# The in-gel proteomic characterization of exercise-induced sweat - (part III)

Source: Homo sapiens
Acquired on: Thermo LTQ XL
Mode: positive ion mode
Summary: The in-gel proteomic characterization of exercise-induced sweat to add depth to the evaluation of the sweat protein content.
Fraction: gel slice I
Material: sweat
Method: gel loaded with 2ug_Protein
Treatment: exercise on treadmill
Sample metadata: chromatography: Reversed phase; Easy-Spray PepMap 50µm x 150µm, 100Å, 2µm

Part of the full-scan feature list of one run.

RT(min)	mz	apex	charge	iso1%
22.20	861.374	1.8e5	-	-
22.20	906.031	1.6e5	-	-
22.20	889.306	1.4e5	-	-
22.20	882.134	1.3e5	1	34
22.20	972.424	1.0e5	1	33
22.20	1306.127	9.3e4	-	-
22.20	588.259	6.9e4	-	-
22.32	863.090	2.1e6	1	32
22.32	866.094	1.8e5	1	49
22.32	867.056	1.6e5	-	-
22.32	686.155	1.3e5	1	36
22.32	897.022	7.8e4	-	-
22.44	1280.183	7.3e5	-	-
22.44	1283.138	2.6e5	1	57
22.44	894.454	1.3e5	1	42
22.44	1072.106	8.0e4	-	-
22.44	1500.139	7.3e4	1	45
22.44	1286.138	7.2e4	-	-
22.44	1481.697	7.0e4	-	-
22.44	1705.686	6.3e4	-	-
22.53	685.787	5.3e5	2	58
22.53	674.856	1.0e5	-	-
22.53	1370.567	6.9e4	-	-
22.53	1491.223	6.5e4	-	-
22.64	1699.736	1.4e5	1	71
22.64	440.079	7.2e4	-	-
22.74	404.031	2.1e5	-	-
22.74	1681.210	8.1e4	-	-
22.74	1480.698	7.8e4	-	-
22.74	447.030	6.7e4	-	-
22.74	1709.165	6.6e4	-	-
22.87	844.107	4.9e5	1	48
22.87	403.047	1.9e5	-	-
22.87	459.014	1.2e5	-	-
22.87	862.127	1.1e5	-	-
22.87	1490.215	1.0e5	-	-
22.87	421.039	9.7e4	-	-
22.87	1909.763	8.5e4	-	-
22.87	421.029	7.6e4	-	-
22.87	1484.165	6.5e4	-	-
22.87	1915.214	6.5e4	-	-
22.99	421.058	1.4e7	1	13
22.99	860.131	7.0e5	-	-
22.99	1261.160	3.1e5	-	-
22.99	1263.157	2.1e5	1	40
22.99	1282.180	2.1e5	-	-
22.99	895.025	1.8e5	-	-
22.99	860.583	1.0e5	-	-
22.99	1494.163	9.7e4	1	60
22.99	1070.608	9.1e4	2	128
22.99	1488.712	7.5e4	-	-
22.99	1282.631	6.3e4	-	-
23.12	1110.514	2.6e5	1	63
23.12	1698.237	2.4e5	1	109
23.12	513.312	1.7e5	-	-
23.12	425.049	1.6e5	1	15
23.12	866.059	1.1e5	-	-
23.12	1910.267	9.4e4	1	73
23.12	1491.147	7.7e4	2	97
23.12	1289.118	7.4e4	-	-
23.12	862.079	7.2e4	-	-
23.12	1701.674	7.0e4	-	-
23.12	421.089	7.0e4	-	-
23.12	1702.149	6.7e4	-	-
23.12	1698.738	6.7e4	-	-
23.12	1914.718	6.4e4	1	88
23.24	438.084	4.6e5	1	15
23.24	886.075	2.1e5	-	-
23.24	1703.181	1.1e5	1	102
23.24	702.132	9.3e4	-	-
23.24	441.029	8.5e4	-	-
23.24	1484.666	8.2e4	1	57
23.24	1753.241	6.9e4	-	-
23.24	1912.726	6.9e4	2	121
23.24	1914.212	6.7e4	-	-
23.24	1916.211	6.2e4	-	-
23.36	841.108	4.1e6	1	33
23.36	861.080	1.5e5	2	57
23.36	860.082	1.5e5	-	-
23.36	1489.210	1.0e5	-	-
23.36	1489.709	8.9e4	1	75
23.36	1280.633	7.5e4	1	117
23.36	1493.661	7.5e4	1	111
23.36	1706.184	7.3e4	-	-
23.36	1682.210	7.1e4	1	124
23.36	1485.162	6.7e4	-	-
23.36	868.061	6.5e4	1	71
23.49	858.135	1.9e6	1	33
23.49	1278.186	1.1e6	1	52
23.49	716.847	9.4e5	2	61
23.49	1262.162	1.5e5	-	-
23.49	1492.148	1.0e5	1	78
23.49	1481.197	7.1e4	1	80
23.49	1690.723	7.0e4	-	-
23.49	1910.765	7.0e4	1	82
23.62	887.069	2.2e5	1	34
23.62	1285.138	1.8e5	-	-
23.62	1307.123	1.1e5	-	-
23.62	1070.107	1.0e5	-	-
23.62	896.014	1.0e5	-	-
